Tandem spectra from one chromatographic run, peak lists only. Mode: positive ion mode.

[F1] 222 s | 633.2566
633.257 999, 299.139 576, 317.111 301, 429.163 169,
242.099 151, 462.995 124, 292.118 116, 307.128 114,
205.098 108, 213.099 108, 360.889 106, 456.181 106,
237.100 100, 297.121 98, 304.142 98, 361.243 98,
427.152 98, 369.146 95, 266.269 90, 542.219 90,
594.998 90, 206.095 87, 286.123 87, 556.816 87,
257.127 85, 322.204 85, 352.134 85, 412.169 85

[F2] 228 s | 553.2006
553.202 999, 377.170 243, 175.034 135, 487.199 130,
378.178 119, 469.180 119, 493.146 119, 331.163 102,
332.173 86, 377.124 86, 287.199 82, 491.268 75,
349.138 71, 80.945 62, 272.912 62, 467.855 62,
521.197 62, 395.941 53, 425.010 53, 314.884 51,
399.767 51, 462.189 51, 392.726 49, 402.130 49,
443.160 46, 514.824 46, 380.954 40, 310.754 35

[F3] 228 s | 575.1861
575.185 999, 221.000 257, 503.210 168, 465.217 150,
360.330 144, 479.554 137, 571.997 137, 531.215 133,
547.178 133, 400.167 130, 573.357 130, 401.158 127,
417.159 123, 488.170 116, 572.039 106, 504.157 103,
511.257 99, 516.923 99, 485.212 96, 497.124 96,
513.102 96, 514.188 92, 529.183 82, 278.954 79,
279.166 72, 227.180 68, 374.832 68, 430.040 65

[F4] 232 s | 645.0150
645.021 999, 413.303 905, 525.762 754, 457.318 716,
580.789 716, 434.792 660, 436.908 584, 520.969 584,
527.249 584, 184.043 566, 186.109 566, 337.185 547,
485.026 547, 604.912 547, 524.784 509, 204.089 471,
492.810 471, 529.196 452, 586.095 452, 410.983 434,
599.882 434, 303.147 415, 381.080 415, 561.007 415,
445.106 396, 547.229 396, 450.988 377, 524.846 377

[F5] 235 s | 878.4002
308.124 999, 309.133 210, 593.261 160, 326.137 110,
310.126 50

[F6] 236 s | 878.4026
308.124 999, 309.129 363, 593.265 307, 594.268 126,
860.514 108, 876.766 108, 326.135 80, 621.172 58,
632.266 51, 684.889 51, 389.748 50, 757.810 50,
496.183 47, 705.261 44, 844.200 44, 836.180 43,
828.513 42, 311.166 40, 536.848 40, 809.616 40,
823.180 40

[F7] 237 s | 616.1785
616.179 999, 557.159 450, 540.006 418, 339.087 168,
614.186 168, 482.267 164, 288.945 160, 290.917 160,
381.858 156, 224.963 151, 212.912 147, 614.038 147,
274.939 139, 382.931 139, 393.974 139, 494.994 139,
502.945 139, 164.956 135, 168.968 135, 227.984 135,
244.967 131, 469.206 131, 475.984 131, 613.251 131,
310.993 127, 334.933 127, 558.206 127, 186.959 123

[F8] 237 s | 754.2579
584.260 999, 299.140 916, 585.259 505, 450.113 407,
286.128 286, 468.117 214, 737.257 146, 287.136 129,
300.139 127, 586.270 120, 736.250 107, 710.071 101,
745.846 101, 216.110 96, 441.699 94, 125.004 92,
178.134 85, 438.110 85, 452.103 85, 490.895 85,
286.888 79, 632.686 77, 208.105 74, 576.157 74,
683.267 74, 511.031 72, 596.939 72, 635.773 70

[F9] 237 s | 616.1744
616.180 999, 557.164 340, 558.163 304, 225.929 249,
188.960 233, 243.941 228, 247.934 228, 555.857 218,
186.964 177, 409.849 172, 432.688 172, 499.155 167,
483.011 162, 244.922 157, 413.976 157, 205.983 152,
237.952 152, 249.895 152, 309.941 147, 306.967 142,
414.954 142, 207.979 137, 349.957 137, 477.977 137,
285.997 132, 290.008 127, 442.187 127, 388.975 122

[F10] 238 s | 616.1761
616.177 999, 539.996 199, 557.178 137, 558.021 137,
498.146 125, 131.001 120, 432.188 102, 343.123 100,
311.940 95, 327.953 92, 455.996 92, 537.208 92,
413.971 90, 573.086 90, 217.035 87, 267.938 87,
530.190 87, 117.997 85, 244.770 85, 555.116 85,
559.880 85, 227.930 80, 308.122 80, 486.776 80,
494.753 77, 499.155 77, 254.918 75, 274.934 75

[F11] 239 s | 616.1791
616.183 999, 289.939 365, 557.175 308, 455.988 247,
614.182 232, 393.972 205, 267.941 201, 540.014 179,
529.945 163, 177.051 156, 289.142 152, 529.707 144,
370.956 137, 558.153 133, 539.987 129, 226.937 125,
371.244 122, 123.043 118, 448.918 118, 204.971 114,
249.936 114, 331.955 114, 510.159 114, 151.075 110,
312.922 110, 368.270 110, 135.113 106, 290.924 106

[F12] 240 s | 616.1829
616.175 999, 557.173 307, 246.918 209, 387.672 162,
477.992 158, 131.995 154, 452.040 154, 212.916 149,
540.014 149, 614.160 145, 336.952 141, 519.865 141,
555.183 141, 290.001 124, 395.294 124, 211.013 120,
520.006 120, 186.970 115, 251.138 107, 478.778 107,
538.732 107, 556.046 102, 134.952 98, 196.960 98,
413.997 98, 538.028 98, 554.203 98, 558.009 98

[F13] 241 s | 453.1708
453.164 999, 451.099 86, 233.158 79, 327.109 76,
315.089 74, 370.931 60, 374.164 57, 362.240 55,
361.190 52, 367.202 48

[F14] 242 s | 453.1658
453.167 999, 219.213 142, 310.273 136, 410.998 97,
272.868 94, 448.342 94, 377.109 84, 310.954 81,
431.025 61, 338.100 58, 400.994 52

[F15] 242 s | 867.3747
453.170 999, 454.165 284, 455.164 102, 437.191 63,
542.345 57, 448.845 53, 665.830 45, 658.408 43

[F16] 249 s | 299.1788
299.180 999, 283.276 124, 191.034 113, 205.015 106,
275.141 103, 237.171 96, 135.003 93, 149.134 89,
282.276 89

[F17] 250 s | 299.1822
299.181 999, 253.178 106, 262.095 63, 139.021 52,
254.176 50, 254.049 49, 243.049 46, 269.917 41,
279.234 34

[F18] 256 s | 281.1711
281.169 999, 223.131 254, 238.967 72, 256.876 72,
253.252 61, 155.071 56, 220.929 50, 269.157 45,
257.062 40, 237.948 34, 260.971 29

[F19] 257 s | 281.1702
281.171 999, 223.131 541, 265.143 126, 258.090 73,
160.160 71, 219.171 68, 279.238 50, 107.083 45

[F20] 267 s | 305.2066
305.210 999, 212.235 176, 91.053 104, 280.949 104,
262.166 101, 225.123 86, 213.066 83

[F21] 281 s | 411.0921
411.093 999, 90.979 126, 310.756 91, 297.132 88,
224.177 80, 371.177 80, 409.218 80, 365.135 77,
82.944 75, 221.040 75, 355.250 73, 289.258 69,
238.890 62, 321.154 62, 375.301 62, 270.115 53,
230.952 49, 341.213 49, 216.973 42

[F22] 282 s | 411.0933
411.095 999, 82.948 100, 192.923 97, 130.048 87,
129.064 85, 294.886 85, 353.276 70, 240.861 65,
80.946 62, 229.164 62, 263.996 62, 326.948 55,
206.884 47, 345.211 42, 372.132 42

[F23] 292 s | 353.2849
331.301 999, 353.283 342, 313.291 226, 332.305 179,
93.035 168, 77.005 156, 101.042 154, 111.120 109,
75.027 107, 125.129 102, 118.072 98, 351.323 93,
131.087 84, 153.110 84, 129.073 82, 78.004 79,
89.041 79, 163.035 79, 290.928 79, 115.056 77,
319.253 72, 112.065 70, 121.075 70, 96.016 68,
159.119 68, 311.280 68, 314.279 68, 330.300 68

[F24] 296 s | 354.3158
331.301 999, 313.295 309, 354.313 243, 147.087 178,
131.087 157, 332.302 150, 117.072 147, 195.161 126,
349.305 102, 312.814 95, 101.040 93, 292.030 93,
139.147 90, 155.121 88, 138.133 83, 295.285 83,
89.041 81, 285.263 81, 127.093 78, 98.106 76,
135.082 76, 319.271 76, 296.275 74, 129.071 71,
173.095 71, 263.126 69, 80.951 67, 230.141 67

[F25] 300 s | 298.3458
298.347 999, 109.102 125, 139.145 123, 83.085 109,
254.279 106, 245.214 94, 95.082 72, 153.130 70,
254.136 70, 247.210 65, 111.123 63, 206.925 60,
221.221 60, 269.173 60, 264.233 55

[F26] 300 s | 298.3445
298.343 999, 237.184 72, 83.083 71, 215.883 65,
97.101 53, 237.102 50, 133.095 49, 282.295 49,
121.101 46, 239.172 34, 246.231 30

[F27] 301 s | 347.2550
347.252 999, 307.167 131, 113.950 121, 199.017 104,
301.115 78, 258.023 75, 303.188 52

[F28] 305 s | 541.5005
541.501 999, 191.999 140, 387.258 140, 539.348 140,
385.176 117, 363.015 105, 487.110 105, 277.211 99,
502.818 96, 302.802 93, 191.134 90, 497.261 90,
539.420 87, 184.879 84, 205.112 84, 265.015 82,
335.186 82, 505.256 82, 524.487 82, 298.899 79,
504.310 76, 175.150 73, 485.321 73, 523.502 67,
539.395 61, 254.813 58, 313.281 58, 438.672 58

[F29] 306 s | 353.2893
331.301 999, 131.089 318, 313.290 243, 145.102 119,
335.289 119, 111.064 114, 335.921 114, 121.062 101,
77.006 95, 316.274 93, 265.218 90, 95.015 83,
314.302 83, 332.304 83, 83.082 77, 115.056 72,
329.207 72, 336.300 72, 147.083 70, 226.953 65,
335.185 65, 353.291 65, 132.917 62, 177.131 54,
257.230 49, 295.293 49, 245.224 46, 295.269 46

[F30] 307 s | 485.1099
485.115 999, 483.299 732, 426.283 453, 381.892 441,
445.361 441, 171.126 430, 482.182 430, 147.113 395,
279.205 395, 313.123 395, 256.257 383, 123.116 372,
279.235 360, 189.113 349, 225.086 349, 231.097 349,
348.092 349, 447.333 349, 205.086 337, 483.345 337,
483.407 337, 153.128 325, 255.096 314, 427.207 314,
451.271 314, 169.096 302, 165.121 290, 204.023 290

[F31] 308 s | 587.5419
299.136 999, 229.036 684, 529.278 631, 551.318 631,
426.192 579, 485.283 561, 367.921 543, 140.961 526,
584.392 526, 262.263 508, 405.866 438, 417.172 438,
122.970 386, 496.099 386, 233.972 368, 532.434 368,
391.008 316, 551.075 316, 543.413 298

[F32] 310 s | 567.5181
567.522 999, 310.312 256, 327.335 217, 565.568 217,
281.298 155, 507.295 146, 94.064 141, 309.137 121,
555.902 118, 264.862 115, 550.504 115, 361.230 107,
362.754 104, 309.317 101, 311.157 96, 313.295 93,
373.252 90, 335.220 84, 349.142 84, 362.180 82,
433.316 82, 320.889 79, 491.245 79, 549.523 79,
436.258 73, 511.212 73, 407.057 70, 450.352 70

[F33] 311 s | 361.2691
361.265 999, 359.308 171, 254.902 150, 159.096 103,
313.175 99, 321.182 92, 359.222 92, 107.965 79,
331.233 79

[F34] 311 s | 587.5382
587.547 999, 455.287 103, 299.136 81, 549.306 76,
578.820 72, 205.057 66, 503.112 63, 222.118 59,
365.741 59, 545.249 59, 338.158 57, 350.110 55,
474.226 55, 257.178 53, 135.119 48, 523.733 46,
222.775 44, 547.290 42, 409.841 41, 561.323 39,
480.759 35, 509.299 35, 299.086 33, 527.332 33,
346.398 29

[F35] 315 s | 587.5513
587.547 999, 585.412 121, 164.920 53, 377.216 53,
206.893 51, 371.292 51, 299.144 48, 303.245 48,
326.136 45, 563.361 45, 209.152 44, 123.040 42,
281.063 39, 353.264 35, 416.714 35, 584.407 35,
265.227 34, 542.332 34, 543.282 34, 388.865 31,
437.203 31, 566.323 31, 389.310 29, 207.986 28,
294.246 28, 502.104 28, 515.367 28, 573.379 28

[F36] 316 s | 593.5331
593.537 999, 575.520 242, 591.382 217, 576.521 181,
133.103 158, 510.984 155, 429.104 136, 253.057 129,
97.102 126, 279.234 126, 463.391 123, 147.113 120,
590.425 120, 325.205 116, 359.290 116, 370.318 116,
590.456 113, 216.915 110, 343.231 110, 379.290 110,
404.208 110, 151.068 107, 436.375 107, 557.461 107,
77.006 103, 240.131 103, 224.085 100, 511.271 100

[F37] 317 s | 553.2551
553.251 999, 550.623 472, 551.630 234, 353.267 172,
380.115 78, 379.065 76, 330.160 73, 221.147 71,
358.176 71, 189.110 69, 333.246 66, 413.341 62,
551.542 62, 551.256 60, 361.231 57, 437.346 57,
515.330 57, 253.106 55, 431.382 55, 551.419 55,
238.984 53, 507.117 53, 355.207 44, 514.312 44,
495.169 41, 415.272 37

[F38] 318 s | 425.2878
425.289 999, 405.353 106, 301.107 99, 332.297 83,
264.986 76, 337.223 74, 326.188 72, 387.315 72,
301.141 60, 332.964 60, 163.153 55, 277.208 53,
423.244 51, 377.336 42, 368.794 39

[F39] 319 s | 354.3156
331.304 999, 354.316 485, 295.283 250, 313.288 249,
332.307 136, 131.086 134, 77.004 110, 80.947 110,
319.308 108, 314.300 105, 113.076 102, 111.116 99,
139.114 96, 89.043 88, 98.103 88, 350.320 84,
333.316 82, 133.092 77, 349.313 75, 121.067 62,
217.938 62, 133.872 60, 337.337 59, 203.177 56,
179.150 55, 221.007 55, 289.256 55, 198.183 53

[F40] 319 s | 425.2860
425.283 999, 382.332 167, 179.919 137, 223.165 128,
367.199 107, 331.206 101, 147.106 98, 241.121 95,
411.275 95, 317.295 89, 296.139 86, 387.323 86,
423.242 83, 349.275 72, 220.987 66, 409.308 63,
423.301 60, 311.293 54, 359.210 54, 388.331 54,
422.464 54, 181.194 48

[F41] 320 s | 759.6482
184.071 999, 759.637 203, 635.120 116, 481.289 87,
559.118 80, 185.080 76, 539.431 74, 80.947 72,
102.063 72, 554.747 69, 401.758 65, 755.520 65,
491.311 63, 513.420 63, 326.216 60, 552.358 60,
527.371 58, 389.164 56, 470.124 56, 478.258 56,
191.063 54, 327.982 54, 601.501 54, 661.058 54,
756.930 51, 639.308 49, 756.565 49, 81.067 47

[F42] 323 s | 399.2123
399.209 999, 369.764 140, 381.308 118, 152.944 98,
267.118 95, 362.330 90, 232.212 85, 178.973 78,
380.314 73, 216.921 70, 161.058 68, 364.149 65,
357.176 63, 117.955 60, 353.191 58, 100.016 53,
397.320 53, 311.292 50, 379.305 45, 291.226 43

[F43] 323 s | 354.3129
331.302 999, 332.302 461, 313.298 262, 147.083 250,
295.281 214, 95.017 163, 131.087 149, 99.062 137,
117.072 120, 239.212 98, 349.308 96, 113.082 91,
173.132 91, 129.073 89, 85.103 82, 111.113 82,
209.186 82, 295.167 79, 115.063 77, 303.274 72,
327.182 72, 135.924 70, 101.040 65, 195.141 60,
149.097 58, 190.861 55, 145.100 53, 271.247 53

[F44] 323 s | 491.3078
489.351 999, 491.307 414, 462.855 232, 143.106 187,
142.935 182, 209.114 182, 321.234 182, 300.242 172,
230.002 161, 435.310 156, 209.146 146, 365.229 146,
489.296 146, 195.182 136, 239.170 136, 270.149 136,
345.248 136, 443.324 126, 464.099 121, 137.130 111,
299.258 111, 477.363 106, 387.784 91, 456.368 86,
474.365 86, 488.386 86

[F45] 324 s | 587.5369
566.395 999, 317.033 903, 585.396 767, 558.018 671,
555.847 616, 335.152 575, 572.408 575, 398.755 547,
584.828 547, 455.412 520, 547.198 520, 307.229 493,
459.837 465, 272.076 452, 455.775 452, 527.234 452,
218.082 438, 279.223 438, 305.850 438, 311.227 438,
500.262 438, 497.593 424, 549.447 424, 463.232 411,
193.991 397, 241.087 397, 467.315 397, 553.422 397

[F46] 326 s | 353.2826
353.281 999, 331.301 507, 313.286 191, 129.070 164,
351.230 158, 153.020 149, 314.291 131, 284.812 116,
253.260 113, 207.208 107, 311.164 107, 113.075 104,
141.022 104, 312.135 101, 158.994 98, 95.015 95,
311.129 95, 173.132 92, 331.241 92, 120.928 86,
351.120 86, 111.062 83, 349.184 83, 163.109 81,
285.264 81, 295.256 81, 329.285 81, 336.320 81

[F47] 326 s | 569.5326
569.531 999, 283.285 58, 331.296 45, 566.571 39,
552.524 38, 535.334 32, 566.391 30, 551.524 28,
117.069 25, 317.247 23, 314.866 23, 525.311 22,
310.310 21, 315.174 19, 363.292 19, 315.236 18,
513.285 17, 285.306 16, 520.418 16, 99.060 16,
82.071 15, 117.034 15, 307.190 15, 393.218 15,
482.268 14, 253.231 14, 370.098 14, 561.562 14

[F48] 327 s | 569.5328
569.531 999, 317.250 59, 567.574 44, 310.309 39,
566.563 39, 311.313 35, 551.515 33, 453.204 31,
551.466 28, 553.523 25, 566.425 24, 283.290 23,
401.138 21, 147.086 19, 127.094 19, 80.947 18,
155.016 18, 280.226 16, 371.296 16, 567.367 16,
97.097 16, 212.188 16, 294.267 16, 515.312 16,
535.352 16, 554.511 16, 337.163 15, 384.375 15

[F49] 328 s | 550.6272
550.631 999, 515.305 248, 548.397 164, 532.200 139,
82.947 136, 468.254 136, 405.299 131, 547.447 126,
357.350 123, 491.309 120, 316.271 101, 93.066 98,
181.050 98, 529.362 98, 549.051 96, 433.319 93,
513.266 93, 547.287 93, 178.872 90, 337.168 87,
481.104 82, 515.455 82, 395.222 76, 548.308 76,
499.792 74, 399.009 68, 513.362 65, 373.253 63

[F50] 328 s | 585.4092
585.412 999, 361.230 579, 299.141 182, 388.250 166,
583.564 142, 236.905 138, 237.156 138, 457.150 138,
507.142 138, 269.151 133, 339.255 133, 243.827 129,
542.308 129, 500.285 125, 350.189 121, 393.324 121,
416.153 121, 283.124 117, 571.424 117, 349.023 109,
466.654 109, 177.125 105, 347.088 105, 583.391 105,
327.221 101, 337.233 101, 570.540 101, 367.163 97

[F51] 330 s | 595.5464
595.550 999, 577.540 192, 535.333 77, 557.448 62,
578.522 61, 592.457 58, 381.293 53, 241.188 51,
391.196 51, 561.467 51, 279.252 50, 593.378 50,
198.017 46, 342.166 46, 237.145 45, 279.236 45,
343.263 40, 371.171 40, 257.094 38, 325.255 38,
445.329 38, 294.277 37, 153.162 36, 363.179 35,
391.167 35, 80.949 34, 131.086 34, 244.171 34

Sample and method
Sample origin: Homo sapiens
Acquired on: maXis
Preparation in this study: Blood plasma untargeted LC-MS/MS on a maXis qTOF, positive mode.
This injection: treatment: probe drugs (omeprazole, dextromethorphan, caffeine, midazolam); method: LC-MS/MS positive mode maXis; time: 120 min after dosing; material: blood plasma; clinical group: before antibiotics
Title: INN - Drug Metabolism Blood
MassIVE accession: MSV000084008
